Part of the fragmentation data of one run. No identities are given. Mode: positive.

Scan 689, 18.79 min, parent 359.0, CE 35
mz,Intensity
191.1,2
265.0,5
270.0,4
315.0,4
316.1,2
316.9,2
317.7,2
322.7,2
330.6,2
339.0,5
340.8,100
341.9,15
343.1,2
358.7,14

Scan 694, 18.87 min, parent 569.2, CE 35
mz,Intensity
454.8,7
472.7,3
474.8,6
475.9,4
508.5,12
509.2,100
511.2,3
525.8,3
532.6,3
533.3,3
550.2,10
551.0,45
551.8,21
559.8,3

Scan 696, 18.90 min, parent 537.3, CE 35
mz,Intensity
282.0,1
363.1,1
381.3,19
406.2,2
422.7,1
443.0,3
476.7,7
477.4,36
478.4,2
493.3,2
495.4,2
500.9,2
519.3,100
520.3,6

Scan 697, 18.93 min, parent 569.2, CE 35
mz,Intensity
442.1,3
454.8,5
472.8,3
475.0,8
508.4,16
509.3,100
527.4,3
532.8,5
533.7,3
550.4,12
551.2,47
552.0,10
559.9,4
569.6,4

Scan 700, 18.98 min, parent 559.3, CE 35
mz,Intensity
219.1,3
258.2,3
303.1,3
428.2,3
440.2,16
444.7,4
464.9,9
479.3,7
499.3,100
517.4,11
524.4,3
539.5,4
540.7,13
541.7,31

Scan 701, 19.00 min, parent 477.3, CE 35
mz,Intensity
236.1,16
247.2,17
335.3,10
347.2,10
364.1,8
382.8,17
383.9,11
406.2,27
433.2,8
442.4,22
458.3,12
459.1,100
460.3,20
467.9,11

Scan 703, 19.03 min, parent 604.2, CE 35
mz,Intensity
467.7,11
508.2,31
509.7,19
510.7,13
543.3,30
544.2,72
550.0,12
559.6,13
567.5,22
568.3,24
583.3,11
585.3,36
586.2,100
587.6,10

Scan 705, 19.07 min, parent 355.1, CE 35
mz,Intensity
241.1,3
260.9,8
267.0,100
285.0,9
310.2,2
311.2,2
312.1,3
314.0,3
334.7,3
336.3,11
337.0,74
338.0,12
339.1,4
354.9,10

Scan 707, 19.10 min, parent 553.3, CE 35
mz,Intensity
422.2,26
424.4,6
438.3,11
458.9,8
482.4,6
492.6,6
493.2,100
509.2,6
511.5,6
516.8,6
518.3,21
534.7,37
535.6,20
536.4,27

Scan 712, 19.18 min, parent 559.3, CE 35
mz,Intensity
219.1,4
428.2,4
440.4,13
464.8,7
479.3,6
482.3,3
499.3,100
517.3,9
521.3,4
522.6,4
524.3,4
539.1,4
540.9,22
541.9,15

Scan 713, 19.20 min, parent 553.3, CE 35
mz,Intensity
422.2,31
438.4,14
458.9,8
468.0,4
482.2,4
493.3,100
509.3,4
511.4,7
516.8,5
518.2,19
534.2,12
535.0,44
536.1,39
543.9,5

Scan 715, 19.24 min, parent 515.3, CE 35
mz,Intensity
175.1,46
225.1,14
242.1,41
257.1,64
271.2,10
274.2,17
341.2,19
367.2,9
368.3,11
385.2,10
480.3,44
481.3,62
497.2,49
498.3,100

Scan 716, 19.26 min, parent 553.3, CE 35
mz,Intensity
422.3,25
438.3,13
458.7,7
482.2,4
492.3,3
493.3,100
509.2,4
511.2,3
516.7,6
518.4,15
533.7,4
534.8,50
536.1,42
543.7,5

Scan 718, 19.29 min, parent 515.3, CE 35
mz,Intensity
158.1,10
175.1,54
225.0,15
242.0,48
257.1,71
274.2,20
341.1,27
367.2,16
385.3,10
480.4,53
481.3,67
496.8,30
497.6,44
498.4,100

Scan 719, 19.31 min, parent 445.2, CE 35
mz,Intensity
151.0,9
204.1,10
317.1,100
332.2,6
350.8,19
351.9,5
401.0,9
408.6,10
418.0,5
424.9,6
426.3,14
427.1,86
428.4,14
436.3,6

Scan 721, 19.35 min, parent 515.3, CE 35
mz,Intensity
175.1,49
224.9,16
242.1,45
257.2,56
271.2,10
274.2,20
341.1,22
367.2,12
368.3,12
385.3,11
480.3,43
481.4,65
497.3,45
498.4,100

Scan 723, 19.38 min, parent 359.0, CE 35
mz,Intensity
175.2,3
264.9,7
269.0,4
274.1,3
283.1,3
314.6,3
315.3,3
323.0,4
324.1,3
327.0,3
340.3,18
340.9,100
342.0,13
358.7,18

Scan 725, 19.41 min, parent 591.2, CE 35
mz,Intensity
477.0,8
496.8,13
497.8,6
530.5,14
531.3,100
546.1,10
547.3,7
549.2,4
555.0,5
570.9,4
572.6,34
573.2,26
573.9,19
582.1,5

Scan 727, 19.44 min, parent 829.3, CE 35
mz,Intensity
232.1,12
458.2,12
483.1,13
572.3,24
581.2,12
588.7,11
589.5,60
714.7,35
734.6,18
792.8,17
809.5,25
810.9,100
811.6,79
812.4,63

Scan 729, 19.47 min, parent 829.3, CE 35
mz,Intensity
232.1,20
483.1,13
572.4,26
581.2,18
589.3,92
692.8,17
714.9,50
734.7,23
792.9,27
793.9,13
810.1,19
810.7,100
811.5,83
812.6,60

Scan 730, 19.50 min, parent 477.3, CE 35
mz,Intensity
236.2,47
247.2,44
347.2,17
363.1,14
380.8,14
382.8,24
383.9,14
406.1,30
433.1,17
442.2,49
443.3,14
458.8,100
459.5,71
460.2,25

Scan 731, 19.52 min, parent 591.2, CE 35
mz,Intensity
477.0,8
496.9,18
498.0,6
518.5,3
530.3,10
531.2,100
544.7,3
546.3,12
547.2,10
549.6,3
553.1,3
554.9,8
572.9,58
573.9,18

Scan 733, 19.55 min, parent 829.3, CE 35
mz,Intensity
232.2,11
555.3,9
572.3,21
589.3,39
598.3,9
714.9,22
735.8,14
787.5,8
793.1,12
802.6,8
808.7,12
810.5,20
811.3,100
812.4,49

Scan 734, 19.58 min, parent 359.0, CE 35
mz,Intensity
223.0,2
265.0,5
270.1,3
287.0,3
315.0,3
317.9,2
322.1,3
323.2,6
327.0,4
339.0,6
340.3,17
341.0,100
342.1,8
358.9,14

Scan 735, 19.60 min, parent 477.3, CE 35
mz,Intensity
236.2,26
247.0,26
335.1,14
347.1,17
362.7,16
382.8,32
383.9,15
406.4,18
432.8,12
442.3,29
458.3,10
459.0,100
460.0,47
476.9,12

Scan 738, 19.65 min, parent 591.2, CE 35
mz,Intensity
477.0,6
478.0,3
496.8,16
497.8,5
530.1,8
531.2,100
546.2,12
547.2,10
554.9,7
571.0,4
572.2,8
573.1,59
574.1,11
581.8,4

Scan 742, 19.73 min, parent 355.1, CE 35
mz,Intensity
241.1,4
261.0,7
267.1,100
284.9,14
310.0,4
311.1,6
312.2,3
318.9,3
327.0,3
334.8,3
336.8,95
337.9,15
339.1,6
354.8,10

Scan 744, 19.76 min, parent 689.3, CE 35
mz,Intensity
515.3,3
553.0,4
575.3,100
594.7,5
595.7,4
628.6,7
629.3,20
645.3,4
650.9,3
653.1,10
669.7,5
670.7,19
671.4,23
672.6,4

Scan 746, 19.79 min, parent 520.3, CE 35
mz,Intensity
406.0,3
425.8,5
426.8,8
456.7,4
457.8,3
475.9,5
477.2,100
478.3,13
482.9,3
484.1,4
501.5,23
502.2,18
503.1,19
511.8,3

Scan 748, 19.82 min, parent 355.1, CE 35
mz,Intensity
225.0,3
241.0,3
261.0,5
267.0,100
284.8,15
309.2,2
311.1,3
319.0,5
327.0,4
335.1,8
336.9,88
337.9,7
338.9,3
354.8,9

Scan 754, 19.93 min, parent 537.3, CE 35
mz,Intensity
282.2,1
381.2,20
406.4,1
423.0,1
442.7,3
443.8,1
476.4,3
477.3,47
478.3,3
493.5,2
495.5,1
501.1,2
518.6,13
519.4,100

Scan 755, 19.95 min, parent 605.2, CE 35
mz,Intensity
491.0,19
508.0,25
509.1,17
510.8,15
544.2,59
545.2,17
560.8,11
568.2,36
569.3,70
585.6,9
586.3,26
587.0,100
587.8,31
595.9,9

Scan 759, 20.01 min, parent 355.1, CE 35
mz,Intensity
241.1,4
261.0,6
267.1,100
284.7,10
294.8,2
311.1,3
318.9,3
325.1,2
334.9,4
336.2,8
336.9,69
337.9,9
339.1,3
354.7,8

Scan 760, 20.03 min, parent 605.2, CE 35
mz,Intensity
469.0,10
490.9,22
508.1,23
509.2,11
511.0,19
544.2,55
545.3,27
561.3,10
568.2,28
569.1,88
585.4,11
586.7,100
587.5,26
588.1,11

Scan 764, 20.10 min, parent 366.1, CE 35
mz,Intensity
138.0,93
144.1,6
167.9,54
186.1,19
204.0,65
272.9,7
322.1,9
323.2,6
325.0,6
330.0,6
347.4,35
348.0,100
349.0,16
365.8,12

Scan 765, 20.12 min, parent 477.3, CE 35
mz,Intensity
236.3,27
247.1,15
335.1,12
347.2,12
364.2,11
382.9,27
384.0,21
406.3,22
440.8,10
442.3,29
458.4,18
459.0,100
460.0,33
468.1,11

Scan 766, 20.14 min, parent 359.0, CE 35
mz,Intensity
264.9,9
269.1,3
271.0,2
314.9,4
315.9,3
317.8,7
322.9,5
323.8,3
327.1,3
338.9,4
340.3,19
341.0,100
342.1,9
359.0,7

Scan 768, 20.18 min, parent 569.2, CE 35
mz,Intensity
454.9,7
474.8,6
475.9,4
508.2,9
509.2,100
525.6,2
531.2,3
533.0,4
550.1,5
550.8,26
551.5,17
552.2,4
559.7,3
560.5,3

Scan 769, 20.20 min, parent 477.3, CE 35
mz,Intensity
236.2,25
247.1,17
347.2,8
364.4,10
382.8,18
383.8,9
406.2,18
432.3,9
433.1,8
440.9,9
442.2,20
458.0,9
459.1,100
460.1,31

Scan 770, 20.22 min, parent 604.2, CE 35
mz,Intensity
489.7,13
507.6,20
508.3,31
509.8,40
543.4,39
544.2,72
550.2,16
567.5,18
568.4,57
583.3,15
585.2,29
585.9,100
586.9,37
603.8,15

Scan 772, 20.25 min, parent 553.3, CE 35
mz,Intensity
422.2,26
438.3,14
458.9,9
459.8,3
493.3,100
509.4,4
511.5,5
517.0,6
518.2,16
534.1,10
534.8,32
535.7,20
536.5,21
544.0,5

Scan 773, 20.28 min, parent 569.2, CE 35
mz,Intensity
328.1,3
454.9,4
474.8,4
492.3,3
508.3,12
509.3,100
525.6,2
531.1,2
532.8,5
533.8,3
550.3,12
551.0,35
551.9,9
560.6,4

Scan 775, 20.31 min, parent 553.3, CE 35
mz,Intensity
422.3,23
438.3,11
439.0,4
458.8,9
459.8,3
493.2,100
511.3,6
516.8,3
518.2,16
523.0,3
534.2,5
534.9,30
536.1,36
553.0,3

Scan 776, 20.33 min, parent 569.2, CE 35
mz,Intensity
328.2,2
454.9,5
474.9,4
475.9,3
496.5,2
509.2,100
524.6,2
531.2,2
532.9,5
549.0,2
550.2,5
550.9,32
551.9,10
569.6,2

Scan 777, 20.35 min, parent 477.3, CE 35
mz,Intensity
236.1,31
247.1,13
335.2,7
347.3,10
364.1,9
382.9,17
383.9,10
406.1,15
433.0,12
442.3,27
443.3,9
458.2,8
459.1,100
460.2,21

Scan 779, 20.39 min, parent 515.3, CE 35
mz,Intensity
158.0,10
175.0,43
225.2,11
242.0,42
257.1,66
274.2,17
341.1,19
367.2,12
368.2,9
385.3,12
480.4,34
481.3,56
497.3,42
498.3,100

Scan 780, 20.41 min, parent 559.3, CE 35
mz,Intensity
219.1,4
428.3,4
440.3,12
444.9,3
464.7,6
465.9,3
479.3,8
481.3,3
499.3,100
500.3,3
517.4,9
539.2,4
541.0,26
542.1,12

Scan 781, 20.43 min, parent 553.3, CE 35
mz,Intensity
421.7,4
422.3,18
438.2,12
458.7,5
493.3,100
509.2,4
511.3,4
516.8,5
518.2,18
534.2,5
534.9,26
535.6,12
536.3,26
544.0,6

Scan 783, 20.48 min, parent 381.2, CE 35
mz,Intensity
179.1,8
247.0,6
264.2,23
282.1,72
286.9,10
287.8,5
335.2,6
336.9,5
338.0,7
340.0,7
345.5,5
353.1,5
362.9,100
364.0,24

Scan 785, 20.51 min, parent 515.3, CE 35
mz,Intensity
175.1,43
225.1,10
242.0,38
257.1,66
271.2,10
274.1,14
341.1,21
367.3,8
368.2,11
480.4,34
481.4,53
496.3,8
497.2,36
498.2,100

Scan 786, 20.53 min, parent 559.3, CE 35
mz,Intensity
219.1,3
303.2,3
428.3,3
440.2,11
444.8,3
464.8,5
479.2,7
499.3,100
500.3,3
517.3,7
539.1,6
540.2,4
541.0,20
542.0,10

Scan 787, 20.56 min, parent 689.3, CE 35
mz,Intensity
515.2,5
553.0,7
557.2,3
575.2,100
594.9,8
595.7,6
629.1,36
645.3,5
651.1,5
653.0,7
668.7,3
669.6,6
671.0,45
671.9,15

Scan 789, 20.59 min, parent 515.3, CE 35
mz,Intensity
158.1,11
175.1,52
225.0,16
242.1,45
257.2,64
274.2,21
341.1,27
367.3,11
385.3,13
480.3,46
481.3,67
496.8,29
497.7,45
498.4,100

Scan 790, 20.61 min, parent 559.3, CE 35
mz,Intensity
219.1,4
428.3,4
440.3,16
464.9,6
479.3,9
482.3,4
499.3,100
517.3,7
522.8,4
539.2,4
540.4,8
541.1,21
541.7,12
542.4,5

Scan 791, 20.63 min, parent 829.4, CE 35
mz,Intensity
423.9,28
442.3,24
555.4,26
572.5,17
589.3,46
603.4,33
714.7,38
735.6,17
792.9,23
794.0,22
801.8,16
810.6,74
811.3,100
812.4,60

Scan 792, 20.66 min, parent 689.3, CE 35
mz,Intensity
515.3,3
553.5,8
569.3,4
575.2,100
591.3,5
594.7,9
595.8,7
629.2,36
645.2,4
651.1,7
652.8,6
668.8,4
670.1,8
671.2,66

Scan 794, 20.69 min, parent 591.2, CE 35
mz,Intensity
476.8,6
496.9,8
497.9,5
530.2,6
531.3,100
546.3,11
547.2,8
549.4,5
555.0,7
556.0,4
561.0,4
572.3,10
573.0,44
573.9,12

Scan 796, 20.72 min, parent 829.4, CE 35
mz,Intensity
424.2,41
442.0,55
555.2,53
589.4,45
603.3,44
714.7,49
734.8,22
769.3,17
792.9,33
809.0,19
810.2,33
810.9,92
811.5,100
812.5,38

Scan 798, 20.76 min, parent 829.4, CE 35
mz,Intensity
424.3,25
442.2,29
537.1,15
555.3,39
572.3,16
589.4,35
603.0,13
603.7,14
715.1,28
734.7,15
782.7,12
810.6,81
811.5,100
812.5,33

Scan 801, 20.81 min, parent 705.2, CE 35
mz,Intensity
590.2,7
591.2,82
608.2,7
610.8,17
611.8,13
645.1,94
660.9,6
663.2,8
668.7,9
678.5,7
685.1,8
686.1,13
686.9,100
687.8,29

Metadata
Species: Homo sapiens
Mass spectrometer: Thermo LTQ XL
Preparation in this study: Sweat pooled, frozen, lyophilized; SDS-PAGE in 2 gels (175 ug peptides or 2 ug protein), slices excised, in-gel digested, reversed-phase nanoLC-MS/MS (Easy-Spray PepMap) on LTQ XL.
Sample: treatment: exercise on treadmill; material: sweat; fraction: gel slice 3; method: gel loaded with 175ug_Peptide; chromatography: Reversed phase; Easy-Spray PepMap 50µm x 150µm, 100Å, 2µm
Data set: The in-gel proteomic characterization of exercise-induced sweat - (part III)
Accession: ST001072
